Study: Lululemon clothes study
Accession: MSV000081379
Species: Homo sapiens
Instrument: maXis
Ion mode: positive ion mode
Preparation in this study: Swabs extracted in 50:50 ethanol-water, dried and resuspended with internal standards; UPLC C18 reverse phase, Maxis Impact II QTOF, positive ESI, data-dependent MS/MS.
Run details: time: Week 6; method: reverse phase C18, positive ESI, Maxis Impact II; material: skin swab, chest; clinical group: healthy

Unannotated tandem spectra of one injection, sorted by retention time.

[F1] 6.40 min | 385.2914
mz: [127.1167, 310.8510, 333.1467, 334.0960, 350.8673, 370.1268, 383.1978, 383.2641, 383.4005, 383.4512, 385.2945]
h: [23, 16, 20, 26, 21, 11, 16, 23, 12, 9, 100]

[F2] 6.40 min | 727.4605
mz: [243.0981, 331.1650, 365.1400, 440.8343, 442.2864, 449.2914, 463.2487, 513.3505, 514.7592, 515.9346, 522.2823, 582.7919, 588.3627, 592.3983, 641.1898, 642.3532, 644.3454, 648.3959, 657.3464, 661.0739, 719.1793, 727.4612]
h: [13, 18, 14, 15, 15, 15, 16, 13, 13, 19, 15, 13, 15, 18, 13, 14, 18, 20, 19, 17, 13, 100]

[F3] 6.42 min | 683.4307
mz: [213.0887, 221.0781, 269.1702, 297.1673, 310.9386, 327.1974, 360.2057, 367.2663, 371.1756, 419.2206, 458.3827, 489.4323, 529.1815, 560.2261, 597.3297, 598.3163, 605.4348, 638.5849, 640.8515, 666.6201, 680.8713, 683.4308]
h: [9, 7, 6, 6, 9, 8, 8, 7, 7, 8, 6, 9, 8, 6, 8, 9, 6, 7, 6, 7, 7, 100]

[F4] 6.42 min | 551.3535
mz: [155.0685, 199.0894, 201.0681, 211.0644, 235.9721, 335.1304, 345.2199, 356.2668, 365.1283, 373.2249, 433.2154, 465.2571, 467.2209, 473.3545, 513.3591, 527.5015, 529.2548, 536.9981, 543.9845, 544.9697, 548.2661, 551.3558]
h: [10, 7, 7, 9, 10, 7, 9, 8, 9, 8, 8, 9, 15, 13, 8, 10, 8, 9, 8, 9, 8, 100]

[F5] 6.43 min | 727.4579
mz: [180.8322, 189.0376, 236.1435, 276.9395, 279.2276, 289.0563, 360.1981, 365.1550, 371.2193, 375.1914, 401.1723, 431.0130, 447.2545, 495.3539, 534.8036, 579.3734, 586.7162, 637.0408, 713.1406, 723.5005, 725.3819, 727.4589]
h: [20, 20, 21, 18, 22, 15, 18, 15, 16, 20, 24, 19, 20, 16, 15, 19, 17, 24, 22, 25, 17, 100]

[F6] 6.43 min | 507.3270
mz: [165.0239, 232.0908, 259.1208, 288.9243, 302.8830, 343.1177, 386.3304, 405.1790, 410.8630, 425.3222, 426.3496, 429.2701, 429.3092, 437.3328, 451.4930, 452.9413, 453.2423, 455.3052, 460.4871, 498.5147, 504.5220, 507.3292]
h: [14, 12, 15, 12, 13, 20, 13, 13, 16, 14, 15, 12, 12, 15, 27, 15, 20, 12, 12, 16, 12, 100]

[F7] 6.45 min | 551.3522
mz: [133.0882, 161.1129, 218.9662, 227.0611, 248.2829, 329.2000, 335.2291, 349.2093, 375.2053, 441.4826, 466.2403, 473.3431, 483.3542, 509.9765, 526.5281, 526.9898, 527.9869, 533.3682, 539.5073, 541.7902, 549.3653, 551.3546]
h: [10, 5, 6, 6, 5, 7, 10, 6, 5, 10, 6, 7, 5, 7, 6, 8, 6, 5, 10, 6, 8, 100]

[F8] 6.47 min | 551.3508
mz: [89.0567, 117.9306, 135.0805, 191.0803, 223.1291, 231.2029, 239.1368, 258.1410, 296.1454, 362.9665, 425.2034, 429.3157, 437.3456, 447.7941, 451.3579, 465.2482, 537.0045, 537.9727, 545.8909, 549.1902, 549.2673, 551.3536]
h: [10, 9, 8, 7, 7, 10, 7, 9, 8, 7, 8, 7, 9, 8, 14, 8, 7, 7, 11, 7, 7, 100]

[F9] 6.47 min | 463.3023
mz: [117.9998, 186.0840, 199.1076, 199.1610, 234.0520, 234.0764, 261.1317, 278.8486, 319.1107, 332.8668, 342.2037, 358.0246, 362.2233, 374.7811, 378.2025, 382.1887, 383.1627, 420.1878, 436.9667, 457.1430, 460.1712, 463.3034]
h: [9, 9, 8, 10, 6, 6, 13, 8, 8, 10, 11, 7, 10, 10, 9, 6, 6, 7, 10, 6, 8, 100]

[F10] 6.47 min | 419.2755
mz: [223.2689, 258.9896, 259.1659, 291.0950, 293.1440, 300.2687, 316.2994, 329.1891, 331.1649, 331.2338, 358.9861, 365.1324, 366.0996, 382.3250, 384.1495, 401.0569, 401.1646, 415.4333, 416.7332, 417.2538, 419.2759]
h: [8, 15, 15, 10, 13, 8, 12, 20, 18, 15, 20, 11, 13, 15, 14, 18, 34, 9, 12, 15, 100]

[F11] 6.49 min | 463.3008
mz: [85.0988, 133.0698, 147.1209, 155.0761, 171.0621, 184.1062, 232.1244, 236.9737, 286.1521, 286.9510, 305.8434, 337.1534, 347.8746, 363.9233, 377.1520, 377.2023, 385.8885, 438.1956, 458.1656, 458.3318, 461.1544, 463.3011]
h: [16, 12, 11, 16, 11, 13, 19, 12, 14, 11, 17, 13, 17, 12, 14, 17, 11, 12, 13, 12, 15, 100]

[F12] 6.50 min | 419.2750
mz: [222.9566, 240.9882, 276.9994, 289.1852, 299.9134, 312.8838, 320.9169, 329.8797, 339.2226, 341.2650, 351.0875, 367.2131, 369.2462, 381.1578, 382.3640, 383.1528, 383.1838, 401.1649, 401.2963, 408.6945, 417.2742, 419.2729]
h: [26, 18, 19, 23, 14, 27, 23, 17, 18, 14, 14, 15, 23, 14, 17, 28, 14, 14, 16, 17, 15, 100]

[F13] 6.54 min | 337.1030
mz: [125.0237, 201.1612, 224.1026, 286.9271, 293.2017, 301.1214, 301.1628, 301.2492, 319.2831, 331.9950, 334.8897, 335.2578, 337.0996]
h: [33, 19, 11, 13, 19, 30, 18, 19, 27, 19, 14, 18, 100]

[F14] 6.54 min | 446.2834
mz: [85.0895, 89.0604, 99.0774, 177.1050, 210.1164, 221.1373, 293.1437, 309.1816, 315.1526, 339.3909, 351.2140, 386.7766, 400.0919, 405.1668, 429.2534, 435.1281, 443.3503, 444.0551, 444.2019, 444.2956, 444.3380, 446.2811]
h: [18, 17, 16, 19, 16, 20, 13, 13, 13, 16, 17, 19, 12, 20, 11, 18, 21, 13, 21, 16, 27, 100]

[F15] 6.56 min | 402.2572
mz: [89.0624, 130.0501, 137.1274, 151.0944, 173.1338, 191.1795, 207.1625, 213.2197, 268.9647, 271.1278, 283.1651, 292.8510, 309.0980, 309.2415, 343.2619, 349.2206, 378.2435, 385.2199, 399.7420, 400.2399, 400.3174, 402.2586]
h: [26, 21, 18, 21, 22, 30, 21, 22, 22, 31, 19, 26, 23, 31, 19, 21, 35, 17, 19, 22, 32, 100]

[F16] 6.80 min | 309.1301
mz: [165.1263, 207.0677, 211.1281, 219.0987, 221.1551, 275.0801, 291.1662, 307.2204, 309.1314]
h: [18, 21, 11, 10, 13, 9, 16, 11, 100]

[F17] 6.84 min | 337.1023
mz: [181.0708, 216.9200, 217.0315, 235.8623, 248.8324, 251.8921, 262.9145, 281.1981, 297.1779, 308.0311, 310.0616, 312.1410, 313.1624, 316.8665, 335.2109, 337.1002]
h: [19, 9, 21, 24, 21, 16, 23, 19, 15, 21, 19, 10, 14, 12, 19, 100]

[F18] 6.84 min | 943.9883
mz: [131.0696, 227.1271, 356.7635, 427.2058, 444.0767, 530.9427, 541.7115, 553.2816, 611.9258, 706.3186, 722.6230, 767.9103, 802.0894, 803.4210, 806.0480, 830.2507, 849.5561, 911.6753, 912.8301, 926.9396, 941.5183, 943.9915]
h: [15, 11, 18, 20, 7, 16, 12, 24, 18, 12, 15, 8, 11, 16, 21, 10, 20, 11, 7, 11, 20, 100]

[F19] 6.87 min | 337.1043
mz: [152.9949, 153.0244, 199.0316, 217.0372, 277.2147, 290.8978, 294.1438, 297.1688, 300.1133, 312.1161, 313.1509, 315.1450, 316.1505, 337.1046]
h: [12, 9, 8, 11, 11, 6, 10, 14, 10, 10, 11, 12, 11, 100]

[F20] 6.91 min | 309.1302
mz: [153.0049, 156.1394, 159.0217, 176.1683, 228.1367, 257.1151, 260.0677, 276.8769, 304.8760, 307.2242, 309.1309]
h: [20, 4, 13, 4, 30, 10, 19, 15, 17, 20, 100]

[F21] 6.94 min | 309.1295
mz: [220.8621, 223.0220, 250.8974, 259.8653, 293.2531, 309.1302]
h: [19, 12, 20, 12, 20, 100]

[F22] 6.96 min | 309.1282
mz: [101.0578, 121.9546, 188.0398, 240.9050, 253.0821, 273.1847, 273.8830, 299.2278, 307.1565, 307.1860, 307.2244, 309.1307]
h: [15, 14, 4, 15, 9, 12, 18, 19, 21, 13, 16, 100]

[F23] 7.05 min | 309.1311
mz: [184.0223, 211.1079, 248.8448, 252.8220, 276.8734, 291.1799, 309.1306]
h: [18, 14, 20, 24, 17, 24, 100]

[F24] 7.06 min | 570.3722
mz: [89.0634, 102.0672, 121.0281, 133.0837, 178.1163, 189.1034, 190.0521, 221.1335, 254.1393, 276.1514, 285.2822, 347.2470, 396.7968, 426.4896, 528.3574, 529.0764, 559.8729, 560.3866, 567.8599, 567.8963, 568.4032, 570.3685]
h: [18, 23, 15, 23, 16, 15, 18, 15, 20, 18, 18, 19, 17, 18, 20, 15, 21, 18, 27, 34, 18, 100]

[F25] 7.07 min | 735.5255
mz: [173.1153, 184.0709, 226.9499, 362.1776, 435.2945, 447.3036, 458.7025, 466.2099, 472.7557, 509.3736, 509.7737, 564.7272, 598.8134, 621.4004, 662.2516, 666.8721, 670.7244, 706.5613, 726.5302, 732.4522, 733.5737, 735.5236]
h: [4, 5, 3, 4, 3, 6, 2, 3, 2, 3, 5, 3, 4, 5, 4, 3, 3, 3, 2, 5, 3, 100]

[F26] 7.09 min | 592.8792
mz: [199.0906, 209.0958, 248.0286, 279.8803, 283.1447, 283.1749, 307.2553, 319.1603, 327.1723, 333.1973, 337.1020, 345.9567, 375.1935, 414.8407, 435.3693, 467.2123, 561.0324, 587.4208, 589.4375, 590.4443, 591.3611, 592.8808]
h: [38, 40, 63, 38, 25, 37, 38, 40, 28, 52, 33, 62, 28, 23, 40, 42, 28, 47, 28, 63, 35, 100]

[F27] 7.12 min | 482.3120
mz: [107.0703, 146.0912, 197.8841, 229.0216, 254.1282, 273.1282, 276.1215, 277.0489, 283.1728, 286.1619, 300.8070, 309.1782, 327.2046, 371.3996, 375.2088, 376.2047, 441.2772, 466.2184, 471.2802, 479.8093, 480.3112, 482.3158]
h: [18, 22, 14, 16, 23, 14, 22, 21, 16, 15, 15, 18, 13, 23, 18, 14, 19, 14, 14, 20, 17, 100]

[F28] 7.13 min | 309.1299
mz: [105.0318, 162.9099, 199.1637, 242.8527, 272.8847, 277.8748, 286.8597, 286.9035, 290.8434, 307.2238, 307.2635, 309.1299]
h: [20, 11, 21, 10, 8, 22, 10, 18, 9, 14, 16, 100]

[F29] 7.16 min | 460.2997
mz: [83.0846, 89.0700, 99.1173, 113.1340, 197.2183, 217.0873, 217.1108, 283.1854, 284.1782, 286.6983, 333.1996, 334.1800, 351.2076, 351.7000, 352.7128, 369.2847, 435.7772, 449.8134, 457.2913, 457.7866, 458.3218, 460.3042]
h: [13, 11, 10, 12, 10, 16, 11, 9, 11, 13, 11, 11, 11, 10, 11, 10, 13, 11, 11, 16, 10, 100]

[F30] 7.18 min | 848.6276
mz: [97.0935, 133.0871, 166.0465, 177.1160, 197.2292, 198.2292, 221.1406, 247.0044, 289.1617, 329.2039, 329.3195, 447.1331, 515.2612, 538.1209, 595.4612, 675.9799, 808.0062, 808.4247, 809.5519, 833.6171, 845.2549, 848.6352]
h: [19, 36, 21, 15, 16, 16, 20, 19, 16, 17, 20, 16, 16, 14, 16, 17, 35, 14, 17, 17, 15, 100]

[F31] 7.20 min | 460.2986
mz: [125.0973, 126.1374, 201.1586, 218.0977, 257.1596, 290.2936, 329.2072, 332.1586, 346.7574, 393.0964, 438.2456, 457.3490, 458.2720, 458.3062, 458.3403, 460.3042]
h: [17, 14, 29, 27, 22, 20, 15, 19, 9, 21, 19, 18, 19, 21, 43, 100]

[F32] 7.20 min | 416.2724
mz: [141.1654, 197.2209, 221.1375, 253.1071, 254.1442, 299.1861, 314.1496, 329.1964, 331.2084, 340.0446, 344.9907, 384.0831, 391.1483, 413.7586, 414.2489, 414.4110, 414.7597, 416.2727]
h: [34, 23, 23, 12, 28, 10, 28, 14, 18, 9, 9, 17, 12, 22, 17, 20, 20, 100]

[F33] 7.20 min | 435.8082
mz: [83.0918, 97.1052, 122.0732, 161.1305, 173.0080, 177.1131, 210.1166, 217.0402, 227.1240, 260.0290, 283.1784, 290.1613, 323.2256, 329.1830, 329.6735, 352.1703, 354.1726, 394.2067, 399.1766, 413.2716, 427.2879, 429.3074]
h: [86, 91, 97, 94, 83, 60, 74, 83, 94, 86, 89, 74, 71, 97, 91, 86, 100, 71, 74, 91, 80, 69]

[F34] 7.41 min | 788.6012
mz: [173.1528, 174.1575, 289.2195, 426.2847, 439.2015, 501.3254, 513.6851, 515.4830, 601.5076, 603.1302, 639.4571, 642.9973, 649.0663, 662.5861, 678.6505, 705.4727, 707.4736, 722.5381, 727.9495, 751.9742, 772.1055, 788.5929]
h: [49, 39, 28, 39, 33, 52, 38, 46, 25, 26, 33, 36, 38, 43, 26, 36, 34, 26, 34, 36, 33, 100]

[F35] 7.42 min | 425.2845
mz: [182.8681, 184.8854, 200.0700, 203.9107, 215.0354, 247.0483, 247.1203, 288.8909, 293.1784, 365.2012, 396.2699, 400.0410, 410.2141, 423.3292, 425.2827]
h: [16, 14, 9, 10, 4, 21, 8, 12, 16, 16, 10, 27, 13, 15, 100]

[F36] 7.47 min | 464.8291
mz: [85.1005, 97.1032, 99.0755, 101.0597, 133.0928, 135.0897, 175.0914, 207.0505, 211.2438, 240.8953, 254.1409, 261.0736, 283.1716, 296.9305, 301.0247, 305.1609, 316.7385, 377.2137, 383.3067, 421.2292, 456.3001, 463.3120]
h: [61, 77, 64, 55, 68, 48, 57, 57, 55, 50, 64, 50, 61, 77, 50, 100, 59, 68, 59, 52, 57, 50]

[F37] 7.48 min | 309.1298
mz: [82.9447, 90.9801, 91.0542, 162.8871, 176.9859, 233.2269, 245.0051, 254.8748, 256.8179, 285.1320, 299.2238, 304.8653, 307.2379, 309.1301]
h: [22, 9, 23, 15, 22, 18, 22, 17, 29, 11, 16, 17, 21, 100]

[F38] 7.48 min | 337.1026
mz: [156.8692, 186.2170, 271.0751, 319.2920, 321.2129, 325.2013, 335.2434, 337.1060]
h: [17, 24, 16, 13, 10, 16, 10, 100]

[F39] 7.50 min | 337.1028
mz: [95.0148, 293.2392, 313.1653, 335.1813, 337.1041]
h: [23, 10, 21, 24, 100]

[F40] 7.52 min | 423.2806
mz: [85.1005, 115.1358, 173.0079, 175.1335, 253.0974, 313.1442, 326.7689, 326.9813, 329.2105, 331.1828, 350.1847, 351.3185, 376.8926, 390.8055, 420.7714, 421.2945]
h: [69, 57, 97, 63, 80, 69, 63, 74, 57, 89, 77, 71, 57, 80, 100, 83]

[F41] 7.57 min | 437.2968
mz: [115.1127, 173.1525, 174.1557, 307.2458, 331.2092, 386.2572, 392.2648, 401.2573, 406.2232, 417.3362, 427.2808, 435.2293, 437.2998]
h: [14, 14, 15, 11, 11, 13, 10, 13, 11, 7, 20, 14, 100]

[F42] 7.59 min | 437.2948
mz: [115.1104, 162.9051, 163.1314, 198.8886, 231.1879, 249.2096, 271.1476, 272.1914, 296.1490, 339.2888, 389.2521, 406.2265, 417.0426, 417.1158, 419.3843, 434.7842, 437.2979]
h: [13, 9, 9, 9, 9, 13, 8, 7, 8, 11, 12, 12, 9, 9, 6, 7, 100]

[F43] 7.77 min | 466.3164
mz: [81.0326, 99.0794, 101.1136, 102.1013, 115.1113, 115.1336, 117.0907, 173.1542, 174.1623, 175.1598, 193.1448, 215.1196, 228.1333, 232.2060, 239.1489, 249.2060, 291.2169, 387.2584, 405.2189, 406.2217, 463.3343, 466.3194]
h: [4, 4, 3, 3, 5, 3, 6, 7, 3, 3, 3, 3, 3, 3, 3, 5, 3, 3, 3, 3, 3, 100]

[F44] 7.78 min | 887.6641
mz: [117.0909, 118.0949, 159.1395, 173.1522, 174.1588, 175.1324, 175.1598, 189.1525, 191.1407, 191.1631, 231.1947, 232.1726, 232.1974, 233.1477, 249.2089, 289.2032, 289.2374, 307.2328, 405.3217, 483.3579, 834.0812, 887.6709]
h: [17, 10, 7, 100, 14, 16, 9, 8, 10, 16, 44, 8, 7, 8, 21, 9, 10, 16, 10, 9, 9, 14]

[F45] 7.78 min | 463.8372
mz: [81.0297, 115.1128, 116.1172, 117.0867, 157.1036, 173.1527, 174.1570, 197.1396, 231.1663, 231.1905, 231.2481, 233.1776, 243.1754, 249.2123, 325.7975, 371.2346, 383.3090, 384.3247, 427.2710, 427.9752, 430.2978, 455.8362]
h: [20, 76, 22, 17, 22, 100, 18, 17, 17, 17, 17, 16, 25, 17, 18, 30, 21, 18, 17, 28, 17, 18]

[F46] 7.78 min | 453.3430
mz: [81.0310, 99.0794, 101.0956, 115.1116, 115.1336, 116.1157, 117.0907, 173.1179, 173.1547, 175.1320, 175.1571, 198.0998, 231.1914, 232.2030, 245.1327, 291.2172, 423.3611, 427.2833, 427.3245, 429.2916, 435.3400, 444.3446]
h: [10, 10, 11, 41, 13, 15, 100, 14, 44, 37, 12, 10, 13, 10, 11, 20, 13, 13, 13, 12, 14, 12]

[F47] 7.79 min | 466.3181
mz: [81.0304, 115.1119, 160.1435, 173.1526, 174.0914, 174.1602, 175.1519, 243.1817, 244.1547, 268.7913, 269.1636, 272.1976, 273.1743, 327.2226, 334.8059, 339.2296, 347.2780, 389.2461, 405.3313, 447.2992, 463.3204, 466.3199]
h: [6, 3, 4, 9, 4, 4, 4, 4, 3, 3, 3, 3, 3, 4, 3, 3, 5, 3, 3, 4, 3, 100]

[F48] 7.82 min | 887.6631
mz: [95.0867, 101.0930, 115.1115, 116.1151, 117.0931, 127.0764, 173.1549, 174.1543, 175.1153, 175.1341, 175.1559, 231.1978, 233.1765, 249.2043, 289.2365, 292.2277, 307.2103, 307.2441, 347.2896, 367.2794, 425.3118, 887.6616]
h: [14, 20, 80, 14, 34, 16, 98, 16, 14, 17, 15, 100, 15, 27, 29, 15, 15, 26, 19, 20, 28, 28]

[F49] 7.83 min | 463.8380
mz: [81.0335, 115.1136, 116.1189, 117.0866, 173.1519, 181.0869, 202.1032, 231.1962, 273.1615, 274.9814, 287.8864, 301.1322, 307.2557, 311.2305, 370.2841, 383.3033, 387.2395, 387.2763, 389.2537, 428.3221, 447.2635, 455.3270]
h: [78, 78, 78, 73, 100, 73, 68, 81, 84, 76, 70, 81, 65, 78, 65, 62, 65, 76, 62, 62, 68, 78]

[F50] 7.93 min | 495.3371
mz: [115.1114, 134.0846, 159.1420, 173.1310, 173.1573, 184.8904, 197.2179, 231.2026, 249.2029, 284.8159, 307.2551, 335.6590, 342.7082, 359.6917, 389.2675, 425.2522, 430.2937, 446.2987, 462.5490, 477.3303, 479.3905, 495.3391]
h: [9, 5, 5, 4, 7, 8, 6, 5, 4, 4, 4, 4, 4, 4, 4, 4, 4, 6, 6, 5, 5, 100]

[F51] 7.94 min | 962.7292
mz: [115.1110, 117.0907, 173.1541, 173.1834, 175.1255, 188.0421, 191.1709, 231.2016, 233.1720, 247.9281, 251.1684, 291.2220, 337.0981, 436.9953, 671.6062, 717.5237, 720.5356, 772.6071, 867.6265, 869.4048, 959.3390, 962.7340]
h: [36, 22, 79, 23, 21, 21, 17, 23, 20, 15, 20, 20, 14, 22, 17, 14, 17, 20, 14, 15, 25, 100]

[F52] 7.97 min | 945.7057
mz: [115.1114, 173.1541, 174.1543, 175.1387, 191.1650, 231.1591, 231.1956, 232.1949, 249.2053, 289.2402, 308.2453, 308.2659, 309.2272, 347.2744, 365.2936, 407.3030, 423.3383, 465.3630, 522.3774, 715.5143, 943.9908, 945.7110]
h: [85, 100, 25, 29, 16, 15, 64, 18, 29, 22, 23, 13, 13, 12, 21, 13, 19, 14, 12, 14, 15, 29]

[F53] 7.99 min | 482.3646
mz: [81.0319, 115.0740, 115.1132, 117.0918, 118.0970, 173.1142, 173.1529, 174.1558, 175.1316, 185.1391, 193.1427, 231.1930, 233.1769, 253.1927, 291.2184, 293.2156, 307.2421, 309.2251, 310.2333, 364.3033, 371.2372, 387.2628]
h: [52, 23, 99, 100, 14, 18, 92, 18, 84, 28, 23, 40, 74, 14, 30, 14, 16, 31, 14, 17, 20, 17]

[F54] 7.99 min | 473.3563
mz: [77.0658, 115.0526, 115.1096, 117.0909, 118.0777, 118.0972, 173.1181, 173.1538, 174.8175, 175.1318, 177.1370, 191.1629, 198.9559, 233.1763, 234.1769, 291.2207, 292.2275, 365.1705, 409.3792, 425.3143, 471.3671, 471.4341]
h: [17, 14, 37, 100, 21, 18, 13, 37, 22, 45, 16, 16, 20, 50, 19, 17, 13, 13, 18, 18, 39, 21]

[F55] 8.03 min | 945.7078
mz: [117.0910, 173.1528, 173.1942, 174.1540, 191.1686, 232.1913, 233.1827, 249.2020, 289.2356, 291.2210, 307.2418, 348.2836, 349.2096, 426.2927, 465.3639, 466.3353, 647.6562, 655.4388, 750.6801, 760.4897, 943.9958, 945.7070]
h: [55, 100, 18, 36, 20, 18, 25, 25, 34, 29, 29, 18, 17, 19, 21, 19, 18, 19, 18, 20, 32, 23]

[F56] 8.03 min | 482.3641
mz: [81.0338, 82.0333, 97.0661, 101.0950, 115.0762, 115.1115, 117.0908, 139.0712, 173.1540, 174.1582, 175.0916, 175.1256, 185.1291, 214.1631, 218.9340, 231.1641, 231.1973, 233.1721, 311.2095, 348.2762, 427.2925, 429.2804]
h: [47, 17, 21, 23, 17, 50, 31, 17, 100, 19, 19, 32, 29, 23, 23, 20, 17, 31, 19, 20, 31, 19]

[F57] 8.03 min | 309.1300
mz: [173.1287, 219.1756, 223.0995, 268.3022, 290.8880, 309.1341]
h: [19, 11, 18, 18, 15, 100]

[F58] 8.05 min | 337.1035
mz: [128.1066, 219.1224, 337.1062]
h: [10, 8, 100]

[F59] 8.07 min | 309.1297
mz: [162.9149, 167.8654, 218.8687, 242.8429, 258.8707, 264.8518, 273.1873, 291.8936, 309.1339]
h: [20, 27, 24, 19, 17, 20, 19, 20, 100]

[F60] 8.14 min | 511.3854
mz: [81.0298, 115.1125, 117.0917, 159.1358, 173.1531, 174.1563, 175.1363, 176.1341, 214.1710, 231.1946, 232.2045, 233.1749, 234.1810, 243.1721, 347.2735, 369.2604, 407.3022, 425.3092, 429.2684, 429.2997, 430.2910, 485.3460]
h: [32, 93, 100, 15, 84, 13, 27, 19, 15, 18, 14, 29, 26, 25, 18, 21, 16, 16, 13, 19, 16, 14]

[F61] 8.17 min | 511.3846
mz: [81.0311, 115.1117, 117.0907, 118.0933, 173.1538, 174.1593, 175.1325, 214.1563, 231.1966, 233.1757, 234.1819, 249.2063, 291.2155, 307.2536, 349.2590, 369.2659, 371.2436, 429.2804, 430.2903, 443.3049, 446.3224, 487.3238]
h: [20, 53, 73, 12, 100, 12, 50, 8, 45, 28, 9, 10, 13, 10, 9, 8, 8, 16, 8, 9, 10, 9]

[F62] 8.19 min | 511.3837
mz: [81.0318, 101.0959, 115.0761, 115.1123, 116.1159, 117.0915, 118.0943, 173.1537, 174.1571, 175.1328, 214.1560, 215.1228, 231.1975, 232.1995, 233.1740, 249.2156, 273.1646, 291.2180, 311.2214, 371.2392, 425.3225, 487.3160]
h: [28, 19, 18, 55, 9, 76, 9, 100, 13, 48, 11, 11, 28, 9, 19, 12, 12, 18, 14, 12, 10, 10]

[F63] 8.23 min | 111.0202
mz: [86.9420, 98.0139, 99.5133, 99.5299, 100.5118, 108.5179, 109.4531, 109.5073]
h: [18, 21, 50, 20, 26, 100, 26, 10]
